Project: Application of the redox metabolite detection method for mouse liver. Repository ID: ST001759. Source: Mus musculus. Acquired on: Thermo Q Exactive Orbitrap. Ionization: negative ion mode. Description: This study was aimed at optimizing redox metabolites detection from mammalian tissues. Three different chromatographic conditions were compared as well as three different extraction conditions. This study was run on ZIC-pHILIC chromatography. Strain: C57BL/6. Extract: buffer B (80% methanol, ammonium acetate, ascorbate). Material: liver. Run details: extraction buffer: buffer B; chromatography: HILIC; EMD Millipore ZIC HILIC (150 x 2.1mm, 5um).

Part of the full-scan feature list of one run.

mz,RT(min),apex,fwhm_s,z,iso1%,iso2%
152.046,3.84,2.2e4,23,-,-,-
242.176,3.84,2.1e4,12,-,-,-
127.004,3.86,9.6e4,6,-,-,-
363.573,3.86,5.9e4,29,-,-,-
144.030,3.86,5.1e4,17,-,-,-
220.046,3.86,4.5e4,23,-,-,-
728.156,3.86,3.4e4,29,-,-,-
156.943,3.86,2.8e4,12,-,-,-
395.390,3.86,2.4e4,6,-,-,-
181.062,3.86,2.1e4,15,-,-,-
331.031,3.89,4.5e4,11,-,-,-
273.025,3.89,3.1e4,15,-,-,-
162.958,3.91,3.5e4,41,-,-,-
182.010,3.91,2.9e4,36,-,-,-
72.970,3.91,2.6e4,20,-,-,-
125.024,3.91,2.0e4,9,-,-,-
100.040,3.94,4.5e4,146,-,-,-
201.113,3.94,2.7e4,65,-,-,-
221.155,3.94,2.7e4,6,-,-,-
232.925,3.94,2.4e4,21,-,-,-
166.062,3.94,2.3e4,15,-,-,-
123.045,3.94,2.2e4,9,-,-,-
223.077,3.94,2.1e4,12,-,-,-
197.155,3.94,2.1e4,20,-,-,-
156.030,3.96,1.4e5,26,-,-,-
188.093,3.96,8.1e4,27,-,-,-
96.985,3.96,3.7e4,106,-,-,-
200.020,3.99,3.8e4,26,-,-,-
138.056,3.99,3.0e4,12,-,-,-
364.074,3.99,2.6e4,3,-,-,-
125.061,3.99,2.3e4,29,-,-,-
139.015,3.99,2.2e4,8,-,-,-
174.077,3.99,2.1e4,15,-,-,-
187.109,4.01,4.0e4,36,-,-,-
160.025,4.01,3.3e4,18,-,-,-
738.511,4.01,2.2e4,12,-,-,-
132.057,4.01,2.1e4,12,-,-,-
80.012,4.01,2.1e4,8,-,-,-
217.119,4.04,5.2e4,35,-,-,-
258.146,4.04,2.7e4,23,-,-,-
